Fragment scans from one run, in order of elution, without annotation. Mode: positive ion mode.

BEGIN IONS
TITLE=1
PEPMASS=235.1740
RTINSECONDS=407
91.0582 29
93.0686 39
93.0749 40
95.0899 28
105.0712 31
105.0795 19
107.0869 100
109.0998 22
119.0813 19
119.0882 44
121.1010 52
123.1199 18
123.9883 23
133.0999 34
133.1071 28
135.1159 60
147.1161 42
149.1360 24
162.1516 21
163.1082 20
220.1130 24
221.1238 46
END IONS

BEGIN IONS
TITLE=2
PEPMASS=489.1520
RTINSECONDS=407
149.0243 100
189.0524 6
207.0672 87
208.0697 7
265.1071 83
266.1165 4
396.6905 4
END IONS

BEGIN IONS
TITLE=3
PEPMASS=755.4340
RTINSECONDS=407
89.0606 59
117.0950 29
121.0649 57
133.0841 16
133.0918 27
165.0921 88
165.1024 17
177.1132 38
191.1054 15
207.0690 19
209.1201 48
254.1726 16
315.2005 42
395.2336 22
417.1013 17
511.2811 19
550.1564 17
563.2149 19
703.4536 16
737.4087 22
738.7958 18
755.4410 100
END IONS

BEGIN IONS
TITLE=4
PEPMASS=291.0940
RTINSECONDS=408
105.0338 100
117.0696 5
149.0248 4
173.0609 27
174.0673 3
185.0913 9
185.1000 15
END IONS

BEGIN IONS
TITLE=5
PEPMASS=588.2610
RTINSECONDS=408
89.0627 5
100.1132 100
101.0745 6
114.0935 7
148.0547 5
149.0216 6
189.0595 8
198.1541 5
207.0678 21
241.2732 4
263.0266 18
265.1053 12
301.1765 8
340.2707 4
425.8195 7
445.8649 6
469.0829 6
470.2764 5
516.9330 10
517.2147 4
580.8184 8
588.2540 7
END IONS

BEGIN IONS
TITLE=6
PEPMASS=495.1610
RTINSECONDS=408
149.0262 24
207.0596 6
207.0685 18
265.1082 100
266.1057 7
266.1180 7
271.1137 4
289.1275 4
454.1128 3
END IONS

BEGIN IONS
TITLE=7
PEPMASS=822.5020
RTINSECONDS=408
99.0449 55
99.0527 13
117.0563 17
131.0746 11
133.0856 13
161.0873 9
177.1107 8
177.1239 9
231.1703 13
270.1852 8
335.1731 10
513.1326 8
519.7296 8
529.2968 8
543.2672 14
613.3263 13
650.2603 8
805.3445 11
805.4857 51
806.4743 15
806.4995 11
822.4944 100
END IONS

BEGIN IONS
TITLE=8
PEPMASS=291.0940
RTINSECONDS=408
77.0434 3
105.0339 100
105.0427 21
106.0342 8
117.0680 4
145.0604 4
145.0715 4
173.0600 37
185.0985 20
END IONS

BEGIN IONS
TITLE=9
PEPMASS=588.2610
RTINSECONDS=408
100.1111 100
100.1174 30
101.1138 9
112.1180 15
130.0235 9
149.0217 19
149.0316 14
150.0219 10
157.0458 12
189.0589 9
190.0603 9
207.0651 23
207.0754 14
208.0708 21
263.0204 14
278.9921 8
321.0734 9
355.0828 8
367.1759 9
382.1280 8
414.1330 16
488.2879 9
END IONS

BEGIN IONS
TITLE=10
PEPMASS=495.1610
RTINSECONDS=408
149.0231 31
207.0670 28
249.1196 3
263.2099 3
265.1073 100
266.1128 15
271.1192 7
289.1322 4
367.2034 4
437.1388 3
453.1111 3
454.1172 9
454.1374 4
478.3707 4
END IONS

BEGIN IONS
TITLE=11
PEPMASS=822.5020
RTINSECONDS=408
99.0465 29
113.1011 8
133.0862 22
177.1160 15
177.1232 8
249.1368 8
261.1846 8
275.1877 14
276.1952 8
293.2130 7
337.1859 9
405.2726 10
408.2789 10
540.1832 22
561.8433 9
774.8893 7
779.4012 12
787.2155 7
805.4857 100
806.4801 36
806.5105 13
822.5021 54
END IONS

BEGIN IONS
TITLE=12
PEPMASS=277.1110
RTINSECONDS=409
84.0831 46
93.0704 91
105.0761 75
119.0890 44
122.1063 69
131.0886 51
132.0496 38
132.0905 48
133.1031 65
137.1062 39
157.0998 45
161.0035 49
161.0097 41
161.1451 62
185.0957 57
195.0790 40
201.0469 100
249.1441 60
250.0503 57
260.2118 53
263.0066 48
263.1697 74
END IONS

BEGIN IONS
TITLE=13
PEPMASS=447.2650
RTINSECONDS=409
83.0895 42
90.0683 72
117.1420 57
149.0193 61
152.0567 38
162.0858 41
207.0627 100
207.0715 72
230.1288 73
233.1379 80
238.0860 45
264.0402 54
267.1817 85
303.1844 43
331.1640 53
365.1065 50
365.1180 57
365.1989 66
366.1049 38
366.1153 44
366.1297 65
366.2451 66
END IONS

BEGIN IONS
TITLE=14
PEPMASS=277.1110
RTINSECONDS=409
81.0758 35
107.0880 35
111.0891 50
115.0266 30
119.0878 34
137.1368 35
145.0251 38
146.0708 44
147.0437 32
160.0073 62
162.0624 39
172.0971 31
172.9924 33
178.9748 33
192.0885 39
193.0187 39
201.0414 34
201.0503 100
205.1068 39
216.0802 40
261.1566 31
263.1682 47
END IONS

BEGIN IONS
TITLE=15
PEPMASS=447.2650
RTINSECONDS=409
112.1071 22
113.1098 19
117.0794 24
147.0520 31
162.1060 18
163.1129 28
177.0551 21
178.0941 18
185.1314 22
207.0659 100
207.0753 63
229.0515 40
229.0695 17
229.0885 24
249.1662 38
263.1042 18
265.1103 23
341.2595 27
393.3096 19
402.6534 23
407.0684 61
429.3051 18
END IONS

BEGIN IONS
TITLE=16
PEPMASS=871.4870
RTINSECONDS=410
100.1154 1
365.2215 1
384.1340 1
417.0541 1
436.8322 1
443.1216 1
511.1335 1
511.1618 1
549.2714 1
556.8137 1
591.8470 1
627.5951 1
653.2516 1
709.3325 1
709.8019 1
726.3287 1
761.8320 1
826.2509 1
837.4502 1
839.6554 1
853.4538 1
871.4849 100
END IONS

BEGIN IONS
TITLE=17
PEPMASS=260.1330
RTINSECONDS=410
83.0889 5
91.0532 10
103.0510 5
105.0350 86
105.0711 10
115.0541 34
115.0637 7
117.0672 7
118.0756 4
133.0647 88
133.0892 5
161.0596 100
161.1330 6
162.0584 5
162.0762 4
178.0735 4
178.1570 4
189.1533 6
197.1004 4
216.1709 4
219.1699 7
230.1980 4
END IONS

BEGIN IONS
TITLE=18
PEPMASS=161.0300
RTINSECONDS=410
77.0386 63
89.0363 12
91.0538 23
91.0615 20
105.0340 63
105.0748 13
107.0481 7
115.0445 13
115.0532 100
115.0624 24
117.0646 7
119.0859 9
119.0950 7
127.0554 5
128.0605 9
129.0749 4
131.0511 7
132.0807 4
132.0932 6
134.0667 4
143.0532 4
146.0941 4
END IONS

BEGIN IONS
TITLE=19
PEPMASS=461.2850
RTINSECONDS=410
98.0214 76
98.0362 40
126.0972 75
149.0213 100
156.1398 56
168.1469 68
194.1897 71
197.0572 43
207.0641 72
229.0452 58
238.2243 86
243.2169 40
247.0981 58
265.1131 58
271.1323 55
290.0825 47
362.2240 50
363.1296 49
387.0959 55
401.2373 48
418.2923 44
430.7033 45
END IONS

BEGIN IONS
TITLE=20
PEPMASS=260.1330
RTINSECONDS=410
103.0576 10
105.0332 100
105.0396 32
105.0706 5
106.0418 5
107.0681 4
115.0511 9
115.0590 24
116.0597 5
121.0868 4
133.0660 57
134.0670 4
146.0989 4
149.1198 5
160.1158 7
161.0400 4
161.0625 100
162.0633 10
162.0725 9
176.1462 6
179.1524 4
203.1729 4
END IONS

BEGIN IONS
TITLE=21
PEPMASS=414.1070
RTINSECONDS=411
142.1191 5
149.0233 55
149.0340 12
150.0293 34
151.0338 4
164.0816 4
189.0557 34
190.0577 37
190.0706 5
207.0709 9
208.0670 10
243.0574 3
297.0403 41
298.0434 100
299.0408 7
299.0541 6
355.0848 10
356.0713 6
356.0879 19
357.0932 5
369.2018 4
END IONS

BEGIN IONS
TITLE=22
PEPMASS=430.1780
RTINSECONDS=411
149.0242 100
189.0549 17
207.0663 76
265.1096 23
297.0398 35
355.0807 21
END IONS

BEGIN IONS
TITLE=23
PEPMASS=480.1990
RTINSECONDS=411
98.0228 14
98.0999 7
99.0484 10
111.0806 8
116.0410 9
149.0262 82
156.0675 17
156.0769 8
170.1182 7
180.1027 46
180.1111 22
189.0620 10
207.0623 100
207.0736 26
208.0662 12
238.1441 26
256.1592 58
263.0190 6
265.1092 19
462.2134 6
463.2787 7
472.8237 6
END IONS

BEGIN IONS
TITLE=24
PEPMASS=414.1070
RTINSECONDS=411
149.0240 52
150.0281 29
189.0560 27
190.0576 23
207.0653 7
208.0692 7
297.0398 33
298.0428 100
299.0440 7
356.0849 25
357.0900 4
END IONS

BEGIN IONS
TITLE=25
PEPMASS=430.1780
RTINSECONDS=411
121.0294 4
149.0236 100
189.0551 21
207.0657 97
265.1083 24
297.0399 38
355.0815 17
END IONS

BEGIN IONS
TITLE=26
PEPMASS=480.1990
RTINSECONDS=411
89.0629 4
98.0277 4
99.0440 4
99.0522 5
132.0186 8
149.0163 6
149.0259 43
150.0275 4
156.0669 6
161.0313 10
180.0990 5
198.1171 6
207.0183 4
207.0652 100
235.0446 8
256.1510 14
256.1666 9
264.0645 10
265.1044 12
399.2405 4
462.2313 12
463.2299 7
END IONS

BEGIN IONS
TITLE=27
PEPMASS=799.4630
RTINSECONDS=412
121.0652 17
133.0872 63
135.0889 13
147.0778 11
165.1010 49
191.1111 12
209.1140 14
265.1164 12
347.2029 13
349.1216 21
369.1942 100
370.2014 21
371.1287 16
484.0489 20
525.7378 12
537.5856 15
670.3337 20
755.5819 13
781.3178 15
781.4689 16
786.3625 14
799.4584 29
END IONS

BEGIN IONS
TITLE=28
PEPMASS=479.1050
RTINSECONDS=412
99.0464 4
132.0135 10
149.0237 17
156.0674 5
161.0366 100
167.9963 8
190.0586 6
204.9842 7
206.0159 5
206.0239 14
207.0622 30
207.0734 21
226.0327 6
226.0415 4
235.0439 67
256.1573 5
263.0211 12
264.0656 22
265.1048 8
331.2099 36
332.2060 4
411.0401 4
END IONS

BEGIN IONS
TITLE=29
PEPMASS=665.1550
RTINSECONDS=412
149.0189 3
149.0256 11
207.0657 40
208.0671 3
265.1078 46
266.1094 4
297.0449 7
329.0641 4
355.0829 13
411.0415 6
413.1190 12
413.1385 7
450.1021 8
469.0815 100
470.0861 14
617.1027 4
END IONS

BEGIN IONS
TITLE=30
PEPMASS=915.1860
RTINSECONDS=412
265.1101 5
368.9736 5
413.1251 19
427.0099 10
427.0232 4
428.0166 4
484.0445 4
485.0548 100
486.0545 9
487.0579 7
839.1329 29
840.1288 7
897.1609 42
897.1992 11
898.1537 8
898.1796 20
915.1842 28
END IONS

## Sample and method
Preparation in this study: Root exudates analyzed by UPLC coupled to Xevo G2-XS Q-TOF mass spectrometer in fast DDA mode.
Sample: run type: pooled QC
Study: CoverCrop RootExudates LCMS/MS DDA
MassIVE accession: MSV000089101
